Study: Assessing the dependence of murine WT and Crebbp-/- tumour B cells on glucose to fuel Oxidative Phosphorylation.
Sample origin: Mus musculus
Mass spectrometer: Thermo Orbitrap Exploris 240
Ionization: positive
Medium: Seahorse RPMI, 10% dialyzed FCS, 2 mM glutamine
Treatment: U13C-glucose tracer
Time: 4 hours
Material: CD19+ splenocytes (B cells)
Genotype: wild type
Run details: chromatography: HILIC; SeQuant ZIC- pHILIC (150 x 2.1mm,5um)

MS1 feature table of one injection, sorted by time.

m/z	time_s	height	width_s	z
173.117	412	4.8e4	46	-
237.185	412	4.0e4	32	-
190.107	413	4.9e5	7	-
186.124	413	4.1e5	6	-
550.709	413	9.9e4	18	-
385.129	413	3.9e4	11	-
384.213	413	3.8e4	19	-
152.047	414	1.1e5	121	-
208.133	414	6.2e4	70	-
259.092	414	4.4e4	9	-
201.112	415	5.4e4	68	-
532.720	415	4.2e4	22	-
212.105	416	1.6e5	17	-
627.116	416	9.1e4	38	-
383.205	416	7.8e4	29	-
252.049	416	4.0e4	15	-
256.059	417	9.7e4	25	-
317.154	418	7.6e4	56	-
243.134	418	4.6e4	88	-
157.097	419	6.6e4	60	-
84.045	419	5.1e4	63	-
268.154	419	4.0e4	30	-
162.113	420	1.5e5	5	-
578.274	420	1.5e5	56	-
474.144	420	7.6e4	8	-
406.203	420	7.5e4	30	-
271.227	420	6.0e4	12	-
123.055	420	4.8e4	30	-
317.171	420	4.5e4	61	-
218.102	420	4.1e4	14	-
225.207	420	3.8e4	8	-
212.089	421	4.9e5	34	-
166.975	421	7.9e4	27	-
205.068	421	5.9e4	9	-
461.130	421	5.9e4	21	-
402.144	421	5.2e4	26	-
291.069	422	1.3e5	32	-
461.139	422	1.2e5	31	-
212.034	422	9.1e4	27	-
274.057	422	6.4e4	24	-
536.141	422	6.0e4	7	-
252.049	422	5.2e4	20	-
258.153	422	5.1e4	134	-
296.052	422	4.8e4	22	-
456.156	422	4.0e4	13	-
434.039	423	1.3e5	41	-
244.118	423	7.1e4	54	-
248.113	423	6.4e4	7	-
343.165	423	5.6e4	22	-
174.112	423	4.9e4	62	-
433.042	423	4.3e4	14	-
372.319	423	4.2e4	34	-
175.108	423	3.8e4	49	-
445.667	424	9.9e4	36	-
616.288	424	4.5e4	27	-
645.127	425	8.8e4	34	-
467.147	425	8.2e4	25	-
290.035	425	7.5e4	18	-
657.256	425	6.3e4	27	-
551.211	425	5.0e4	31	-
400.888	425	4.1e4	34	-
240.171	425	4.4e4	99	-
72.081	425	4.0e4	41	-
190.107	426	4.6e5	5	-
222.112	426	3.1e5	494	-
339.621	426	3.0e5	30	-
401.248	426	1.5e5	503	-
292.036	426	1.4e5	4	-
503.124	426	1.1e5	6	-
245.150	426	9.2e4	58	-
204.123	426	9.0e4	4	-
242.158	426	5.4e4	50	-
270.148	426	5.3e4	10	-
102.091	426	5.0e4	169	-
447.691	426	4.9e4	38	-
143.082	426	4.7e4	43	-
149.060	426	4.6e4	26	-
253.180	426	4.5e4	46	-
186.222	426	4.3e4	38	-
240.123	426	4.2e4	28	-
105.067	426	4.2e4	19	-
370.234	427	1.0e5	64	-
235.077	427	5.4e4	28	-
229.118	427	4.4e4	50	-
202.144	427	4.1e4	54	-
656.253	428	2.4e5	36	-
427.154	428	6.0e4	27	-
335.158	428	4.6e4	33	-
421.174	428	4.2e4	35	-
126.091	428	3.9e4	42	-
425.179	429	1.7e5	65	-
416.028	429	9.4e4	40	-
336.613	429	5.8e4	37	-
340.619	429	5.1e4	25	-
600.284	429	4.5e4	25	-
328.624	429	4.3e4	21	-
241.130	430	2.1e5	9	-
452.217	430	6.3e4	7	-
189.123	430	4.5e4	19	-
331.153	430	4.1e4	7	-
228.232	430	4.1e4	20	-
212.088	431	4.9e5	5	-
102.055	431	2.3e5	15	-
405.190	431	8.5e4	17	-
511.733	431	7.9e4	8	-
375.117	431	5.1e4	6	-
348.070	431	4.7e4	39	-
125.071	431	4.5e4	48	-
250.051	432	7.7e5	35	1
121.069	432	7.4e4	9	-
216.066	432	6.8e4	39	-
397.184	432	5.4e4	25	-
442.156	432	4.5e4	22	-
224.092	432	3.9e4	22	-
74.060	433	1.7e5	45	-
212.115	433	5.7e4	36	-
425.188	433	5.0e4	29	-
277.195	433	4.4e4	7	-
154.086	433	4.2e4	35	-
139.050	433	4.2e4	54	-
405.200	434	3.0e5	40	-
391.284	434	9.9e4	110	-
487.280	434	9.6e4	10	-
128.954	434	6.1e4	27	-
289.139	434	4.9e4	91	-
582.273	434	4.7e4	35	-
263.074	434	4.0e4	16	-
275.091	435	9.2e4	34	-
149.023	435	4.9e4	48	-
492.238	435	4.0e4	35	-
124.087	436	2.7e5	7	-
126.103	436	2.0e5	4	-
101.071	436	1.7e5	4	-
128.082	436	1.6e5	104	-
191.103	436	8.5e4	7	-
402.129	436	7.3e4	5	-
502.728	436	5.9e4	13	-
87.055	436	5.7e4	14	-
570.458	436	4.7e4	6	-
182.048	436	4.1e4	33	-
276.192	437	3.0e5	10	-
592.162	437	6.5e4	4	-
212.068	437	4.8e4	12	-
235.077	437	4.4e4	6	-
570.180	438	3.6e5	7	-
381.074	438	1.2e5	6	-
695.195	438	7.0e4	5	-
406.223	438	6.0e4	107	-
294.134	438	4.5e4	68	-
484.107	439	6.4e5	6	-
102.128	439	4.0e5	9	-
169.986	439	2.8e5	6	-
506.089	439	1.0e5	5	-
500.071	439	6.4e4	6	-
230.045	439	3.9e4	6	-
198.124	439	8.9e4	152	-
206.102	439	7.5e4	42	-
486.102	439	6.9e4	6	-
481.098	439	6.1e4	4	-
226.995	439	5.1e4	11	-
208.170	439	4.2e4	14	-
574.095	439	3.9e4	7	-
212.103	440	5.0e5	12	-
148.004	440	4.0e5	10	-
203.081	440	2.9e5	369	-
462.125	440	2.5e5	17	-
609.122	440	2.1e5	7	-
316.162	440	1.7e5	63	-
861.147	440	8.0e4	13	-
671.629	440	7.5e4	4	-
735.137	440	7.2e4	15	-
174.087	440	6.5e4	17	-
212.111	440	6.4e4	13	-
372.319	440	4.1e4	7	-
268.154	440	4.0e4	10	-
589.651	440	3.9e4	6	-
337.110	441	2.0e5	16	-
168.069	441	1.2e5	60	-
176.092	441	1.0e5	88	-
479.115	441	7.6e4	11	-
401.195	441	7.3e4	25	-
523.036	441	6.6e4	13	-
191.111	441	5.0e4	68	-
265.166	441	4.8e4	48	-
118.086	442	6.7e5	5	-
212.107	442	1.5e5	12	-
438.061	442	9.3e4	9	-
650.059	442	8.0e4	10	-
588.142	442	7.6e4	11	-
773.078	443	7.9e5	11	-
699.579	443	1.4e5	7	2
637.072	443	1.2e5	6	2
224.128	443	1.0e5	74	-
349.118	443	9.4e4	31	-
188.092	443	8.2e4	84	-
638.070	443	8.1e4	7	-
213.148	443	6.5e4	55	-
768.624	443	5.9e4	6	-
835.585	443	5.5e4	7	2
229.085	443	5.1e4	10	-
421.200	443	4.8e4	5	-
691.600	443	4.6e4	7	2
272.222	443	4.6e4	22	-
887.101	443	4.6e4	6	-
380.174	443	4.1e4	49	-
190.107	444	4.7e5	111	-
143.049	444	4.5e5	10	-
518.093	444	3.6e5	9	-
751.095	444	3.0e5	8	1
876.110	444	2.7e5	6	1
768.122	444	1.9e5	6	1
697.102	444	1.6e5	6	1
395.025	444	1.5e5	7	-
393.078	444	1.3e5	8	-
387.036	444	1.2e5	9	2
811.159	444	1.1e5	6	2
710.570	444	1.0e5	7	1
822.116	444	9.5e4	6	-
643.108	444	9.5e4	8	-
837.169	444	8.7e4	9	-
565.188	444	8.2e4	7	-
520.088	444	6.5e4	9	-
325.143	444	6.4e4	6	-
271.227	444	5.0e4	23	-
225.185	444	4.7e4	65	-
216.095	444	4.6e4	57	-
222.149	444	4.0e4	8	-
86.060	445	6.3e5	25	-
775.073	445	2.6e5	10	-
400.029	445	1.1e5	12	-
893.137	445	1.1e5	6	-
898.091	445	1.0e5	6	-
108.011	445	7.8e4	9	-
854.196	445	7.8e4	11	-
697.602	445	6.7e4	5	2
824.593	445	6.6e4	6	-
566.084	445	6.0e4	10	-
360.181	445	5.9e4	7	-
457.532	445	5.2e4	7	-
604.130	445	5.1e4	10	-
742.616	445	4.4e4	10	-
585.556	446	1.5e5	8	1
127.021	446	1.2e5	9	-
582.547	446	8.8e4	6	-
753.607	446	8.5e4	10	1
167.049	446	8.1e4	9	-
770.600	446	6.0e4	6	1
833.108	446	5.0e4	5	1
212.071	446	4.7e4	11	-
366.133	446	4.7e4	7	-
817.114	446	4.5e4	6	-
114.066	446	4.4e4	50	-
308.197	446	4.3e4	19	-
796.643	446	4.2e4	9	-
707.563	446	3.9e4	5	-
587.139	447	4.0e5	14	-
648.063	447	3.4e5	11	1
774.080	447	1.8e5	10	-
691.100	447	1.3e5	10	1
270.010	447	1.1e5	9	-
114.055	447	8.4e4	10	-
589.135	447	6.8e4	13	-
133.063	447	6.7e4	6	-
127.019	447	6.6e4	8	-
629.079	447	4.4e4	6	-
523.048	448	5.9e5	14	1
712.154	448	3.2e5	13	1
507.110	448	1.3e5	7	-
353.207	448	9.5e4	81	-
632.125	448	7.8e4	8	-
126.026	448	7.4e4	8	-
671.629	448	6.5e4	6	-
239.200	448	4.6e4	51	-
314.269	448	4.5e4	50	-
264.159	448	4.3e4	71	-
414.007	448	3.8e4	13	-
398.033	449	7.2e5	15	-
90.055	449	6.5e5	5	1
148.004	449	4.6e5	5	-
859.151	449	2.6e5	15	1
362.084	449	1.1e5	10	-
469.198	449	1.0e5	9	-
795.060	449	8.6e4	13	-
273.019	449	8.2e4	17	-
430.073	449	7.8e4	7	-
545.030	449	7.2e4	15	-
146.980	449	6.7e4	51	-
481.098	449	5.6e4	7	-
286.201	449	4.5e4	19	-
261.120	450	3.7e5	10	-
734.136	450	2.1e5	14	-
413.998	450	1.5e5	15	-
336.087	450	1.4e5	8	-
628.592	450	8.8e4	12	1
204.995	450	6.6e4	23	-
314.032	450	5.6e4	7	-
313.047	450	4.2e4	4	-
579.278	450	4.0e4	28	-
93.065	451	6.6e5	9	-
295.001	451	1.0e5	9	-
546.614	451	8.4e4	9	-
500.071	451	8.3e4	8	-
330.010	451	7.7e4	18	-
148.095	451	4.2e4	35	-
156.077	452	6.0e5	8	-
280.092	452	1.4e5	7	-
246.022	452	7.0e4	12	-
673.213	452	6.1e4	19	-
610.122	452	5.7e4	5	-
820.209	452	4.6e4	6	-
491.180	452	4.4e4	6	-
484.107	452	6.9e5	10	1
148.004	452	4.0e5	8	-
420.015	452	1.3e5	9	-
695.195	452	9.7e4	9	-
245.107	452	9.4e4	7	-
175.133	452	6.2e4	67	-
432.590	452	5.8e4	7	-
527.143	452	5.7e4	8	-
589.650	452	4.8e4	7	-
185.960	452	4.6e4	8	-
380.174	452	4.4e4	13	-
230.096	453	4.6e5	9	-
169.986	453	3.1e5	12	-
343.164	453	2.6e5	10	-
212.105	453	2.2e5	27	-
133.074	453	2.0e5	7	-
359.092	453	1.9e5	12	-
506.088	453	1.5e5	8	-
441.184	453	9.7e4	7	-
439.211	453	8.4e4	68	-
367.165	453	6.4e4	24	-
421.599	453	6.4e4	6	-
255.232	453	4.7e4	90	-
316.982	453	4.7e4	8	-
252.049	453	4.6e4	7	-
209.979	453	4.1e4	12	-
375.057	453	3.9e4	12	-
212.109	454	5.4e4	7	-
342.202	454	4.6e4	12	-
484.095	454	4.4e4	8	-
268.154	454	4.1e4	6	-
198.128	454	4.0e4	7	-
156.077	455	6.8e5	4	-
570.180	455	3.9e5	12	1
381.074	455	1.7e5	12	-
359.079	455	4.5e4	10	-
212.143	455	4.2e4	10	-
464.636	456	7.5e4	9	-
186.222	456	4.8e4	36	-
72.081	456	4.3e4	13	-
507.672	457	5.6e4	9	-
413.119	457	5.0e4	12	-
408.369	457	4.7e4	11	-
154.086	457	4.2e4	12	-
118.086	458	6.6e5	7	-
192.138	458	2.1e5	90	-
129.066	458	1.7e5	10	-
170.058	458	7.8e4	9	-
212.077	458	5.7e4	14	-
252.049	458	5.1e4	11	-
592.162	459	7.6e4	10	-
104.073	459	5.7e4	8	-
262.144	459	4.9e4	99	-
235.076	459	4.6e4	13	-
86.097	459	4.2e4	28	-
143.082	459	3.9e4	16	-
114.066	459	3.9e4	53	-
370.186	460	4.0e4	11	-
213.185	460	3.9e4	6	-
339.621	461	2.2e5	22	-
212.034	461	8.7e4	27	-
445.667	461	6.4e4	10	-
217.130	462	5.3e5	9	1
406.189	462	1.7e5	28	-
291.069	462	1.4e5	17	-
290.035	462	8.6e4	14	-
256.059	462	8.2e4	12	-
157.080	462	5.5e4	35	-
335.158	462	4.9e4	13	-
197.154	462	4.7e4	45	-
122.096	463	3.5e5	6	-
110.027	463	2.1e5	9	-
502.728	463	9.8e4	24	2
166.975	463	7.8e4	16	-
128.954	463	6.8e4	15	-
467.147	463	6.1e4	9	-
616.288	463	5.9e4	28	-
447.691	463	5.7e4	29	-
296.052	463	4.0e4	16	-
316.069	463	3.9e4	13	-
397.184	464	1.5e5	8	2
106.086	464	1.3e5	12	-
274.057	464	5.6e4	13	-
158.154	464	4.0e4	28	-
275.091	465	1.1e5	13	-
855.742	465	1.0e5	9	-
434.039	465	8.6e4	31	-
185.092	465	4.5e4	15	-
96.957	465	4.1e4	16	-
